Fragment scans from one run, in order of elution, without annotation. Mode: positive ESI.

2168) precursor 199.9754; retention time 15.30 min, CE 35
100.084 3
154.958 3
158.006 24
159.011 100
159.972 7
176.828 3
181.158 3
182.083 1
183.034 3

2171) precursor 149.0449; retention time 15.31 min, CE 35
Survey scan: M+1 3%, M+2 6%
93.131 2
105.026 1
107.096 2
121.077 6
131.146 4
133.026 100
139.983 1

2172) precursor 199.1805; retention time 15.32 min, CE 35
72.041 2
74.089 67
100.046 28
127.039 8
153.086 7
155.070 2
158.018 100
163.122 4
171.131 3
175.804 1
178.941 2
181.063 22
183.896 4
193.118 1

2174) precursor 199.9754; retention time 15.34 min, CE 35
100.059 3
155.101 4
158.001 26
159.003 100
159.984 7
176.965 2
181.080 4
183.008 3
185.890 1

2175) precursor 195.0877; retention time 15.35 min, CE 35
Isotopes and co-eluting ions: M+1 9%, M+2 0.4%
89.033 2
90.107 3
133.050 2
138.081 35
139.068 100
152.096 3
155.011 98
160.201 1
172.959 3
178.015 19
179.126 6

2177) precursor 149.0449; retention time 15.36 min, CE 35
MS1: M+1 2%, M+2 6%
121.152 4
131.086 2
133.011 100

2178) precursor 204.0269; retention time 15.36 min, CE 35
158.127 2
163.038 100
181.043 27
186.087 2
186.906 2

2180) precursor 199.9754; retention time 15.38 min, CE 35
74.077 8
155.058 5
158.130 33
158.998 100
160.022 7
176.848 3
181.007 3
182.192 1
183.053 3

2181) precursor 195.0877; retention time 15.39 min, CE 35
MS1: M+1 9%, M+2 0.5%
90.112 1
139.147 89
152.147 4
155.017 100
159.961 3
172.787 2
178.060 15
179.168 6
179.885 1

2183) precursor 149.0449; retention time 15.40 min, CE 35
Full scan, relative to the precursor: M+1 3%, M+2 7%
107.105 2
121.114 4
133.075 100

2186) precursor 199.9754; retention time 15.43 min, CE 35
100.034 2
155.163 3
158.051 24
158.996 100
160.040 8
176.788 3
181.125 3
183.103 4

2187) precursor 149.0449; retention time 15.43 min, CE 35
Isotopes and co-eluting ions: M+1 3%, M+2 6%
121.153 4
131.134 1
133.046 100

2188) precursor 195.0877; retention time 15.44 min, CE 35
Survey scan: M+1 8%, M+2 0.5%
89.982 2
111.065 2
134.177 3
139.084 80
150.038 2
152.062 2
155.032 100
159.960 2
172.872 2
175.198 1
178.098 13
179.171 6
184.186 2
186.852 2

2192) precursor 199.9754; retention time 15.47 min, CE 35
100.053 3
154.975 3
158.013 23
158.989 100
160.047 8
163.025 1
181.164 3
183.090 3

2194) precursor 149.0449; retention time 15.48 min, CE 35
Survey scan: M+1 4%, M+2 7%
93.123 1
107.127 2
131.172 2
133.119 100

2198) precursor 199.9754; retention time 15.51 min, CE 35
74.086 8
127.104 1
155.140 4
158.152 30
159.011 100
159.926 8
176.946 3
181.152 3
183.011 3

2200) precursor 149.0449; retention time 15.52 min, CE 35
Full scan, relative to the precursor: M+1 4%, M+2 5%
93.131 1
133.030 100

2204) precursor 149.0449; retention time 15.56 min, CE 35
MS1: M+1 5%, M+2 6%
93.050 2
104.136 9
106.082 1
107.070 3
108.986 13
114.027 2
128.016 1
129.902 4
131.135 4
132.148 4
133.008 100
134.045 13
140.050 1
141.080 2

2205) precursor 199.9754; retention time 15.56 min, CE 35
74.107 6
158.944 100
176.817 3

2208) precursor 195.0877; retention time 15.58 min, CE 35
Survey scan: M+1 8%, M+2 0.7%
89.034 1
89.960 2
134.101 5
138.131 30
139.075 91
151.138 2
152.079 4
155.031 100
160.035 2
168.151 2
172.861 4
178.066 11
179.026 4
180.214 1
187.027 1

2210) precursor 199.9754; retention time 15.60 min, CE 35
74.082 8
100.076 3
155.141 4
158.167 32
158.978 100
159.958 10
176.861 3
181.113 3
183.055 3
184.066 1

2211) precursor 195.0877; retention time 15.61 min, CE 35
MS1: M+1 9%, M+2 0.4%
110.068 2
134.170 5
135.134 1
138.078 35
139.088 94
151.160 4
152.167 2
154.922 100
164.102 1
165.952 1
168.051 3
172.943 5
178.139 13
179.130 5

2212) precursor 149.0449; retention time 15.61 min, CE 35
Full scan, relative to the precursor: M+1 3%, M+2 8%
93.128 1
121.108 4
131.171 3
133.062 100

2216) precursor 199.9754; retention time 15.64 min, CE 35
100.026 2
155.047 3
158.023 23
158.969 100
159.993 9
181.077 2
182.164 1
183.014 3
185.829 1

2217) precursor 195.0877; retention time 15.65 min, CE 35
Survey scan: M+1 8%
90.094 2
111.124 1
134.160 4
138.087 42
139.089 93
152.006 4
154.902 100
160.035 2
168.047 2
172.969 5
176.228 1
178.107 14
179.168 8

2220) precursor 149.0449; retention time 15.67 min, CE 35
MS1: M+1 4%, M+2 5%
107.132 3
121.155 5
133.037 100

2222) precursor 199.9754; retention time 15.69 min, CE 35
74.103 7
100.082 3
153.193 1
155.114 4
158.049 30
159.024 100
160.013 7
176.834 3
181.083 2
182.085 1
183.035 3

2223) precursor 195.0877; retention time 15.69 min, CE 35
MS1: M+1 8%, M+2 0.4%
89.124 1
90.095 1
110.085 2
111.147 2
138.142 39
139.085 100
150.010 2
151.086 3
152.193 4
155.034 100
164.150 1
168.175 2
172.799 4
175.061 2
178.093 16
179.047 5

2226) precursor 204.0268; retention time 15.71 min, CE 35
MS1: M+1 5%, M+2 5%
157.902 2
160.040 1
163.056 100
180.931 26
186.190 2
187.147 1

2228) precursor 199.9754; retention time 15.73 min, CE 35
155.125 3
158.122 28
159.021 100
159.979 7
176.917 3
181.075 3
183.081 3

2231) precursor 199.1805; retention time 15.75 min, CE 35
117.153 6
126.893 4
153.142 6
155.094 1
157.991 100
160.999 1
163.051 5
181.197 16
184.171 5

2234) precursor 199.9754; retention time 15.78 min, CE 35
74.091 7
155.045 4
158.124 31
159.026 100
159.952 7
176.907 2
181.154 3
183.062 3

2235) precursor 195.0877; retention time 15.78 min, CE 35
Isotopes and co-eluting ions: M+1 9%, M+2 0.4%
88.997 3
133.035 2
134.062 3
138.126 35
139.082 96
151.118 1
152.137 4
155.041 100
160.168 3
166.073 2
172.905 4
178.009 14
179.145 5
180.025 1
181.044 1
184.115 4

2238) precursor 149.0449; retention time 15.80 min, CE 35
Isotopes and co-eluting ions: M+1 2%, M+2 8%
93.113 3
119.022 1
121.079 5
131.039 2
133.020 100

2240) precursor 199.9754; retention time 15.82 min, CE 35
100.073 3
153.134 1
155.127 3
158.193 35
158.981 100
160.017 7
176.954 2
181.052 3
183.048 2

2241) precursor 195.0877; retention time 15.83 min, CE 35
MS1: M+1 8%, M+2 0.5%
133.083 3
138.030 31
139.182 89
152.048 6
155.060 100
160.132 2
164.195 1
173.157 6
174.940 1
177.972 13
179.116 5
188.899 1

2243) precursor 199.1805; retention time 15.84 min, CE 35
100.134 18
110.952 1
117.068 5
126.983 5
153.174 4
158.064 100
158.883 1
163.007 4
175.987 2
181.126 18
183.834 3

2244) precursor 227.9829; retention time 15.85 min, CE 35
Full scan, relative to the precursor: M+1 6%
186.932 100
199.884 3
211.205 1

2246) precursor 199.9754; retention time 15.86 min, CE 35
100.087 3
155.031 4
157.996 23
159.001 100
160.027 7
176.807 3
181.106 2
182.176 1
183.024 3

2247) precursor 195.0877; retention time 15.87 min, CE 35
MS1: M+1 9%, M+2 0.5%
89.123 2
111.098 2
138.087 33
139.073 76
152.098 4
155.034 100
159.918 1
166.105 1
168.051 2
172.869 4
178.043 10
179.106 6
183.921 2

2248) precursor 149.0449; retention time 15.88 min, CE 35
107.124 3
121.094 5
130.990 2
133.038 100

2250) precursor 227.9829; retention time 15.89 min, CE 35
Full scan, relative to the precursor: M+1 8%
186.989 100
199.952 2
204.787 2
210.161 4
211.121 5

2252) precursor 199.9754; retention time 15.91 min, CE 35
74.104 7
155.001 5
157.169 1
158.171 34
158.999 100
159.995 6
176.867 3
181.083 2
183.020 3

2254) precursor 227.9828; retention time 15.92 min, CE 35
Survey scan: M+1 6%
186.943 100
200.138 3
210.211 4
211.001 2

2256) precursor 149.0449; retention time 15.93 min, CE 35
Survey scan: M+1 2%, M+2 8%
93.057 2
107.111 2
121.058 5
133.018 100

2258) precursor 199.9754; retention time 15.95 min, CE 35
74.083 7
155.115 3
158.036 26
158.985 100
160.022 7
176.870 2
181.103 2
183.052 3

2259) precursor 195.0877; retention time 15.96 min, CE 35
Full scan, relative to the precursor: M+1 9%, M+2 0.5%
90.095 2
110.126 1
133.048 2
134.116 1
138.109 38
139.108 98
140.021 1
151.133 6
152.089 3
154.955 100
164.035 2
173.011 7
178.080 12
179.122 6

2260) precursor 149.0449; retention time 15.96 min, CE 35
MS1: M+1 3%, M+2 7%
107.066 3
121.149 5
131.148 2
133.030 100

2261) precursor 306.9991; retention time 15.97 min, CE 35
259.138 1
261.023 2
263.095 1
265.885 100
272.950 1
288.339 2
289.107 5

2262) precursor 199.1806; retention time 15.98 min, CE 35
74.094 71
100.004 22
111.139 1
126.979 5
140.964 1
153.014 6
157.989 100
158.867 1
163.154 5
181.154 15
183.921 5

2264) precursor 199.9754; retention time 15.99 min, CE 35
155.147 3
158.163 33
158.994 100
159.957 6
181.062 2
183.060 2

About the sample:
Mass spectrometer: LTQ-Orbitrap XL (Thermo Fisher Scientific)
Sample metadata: blank or medium control
Study: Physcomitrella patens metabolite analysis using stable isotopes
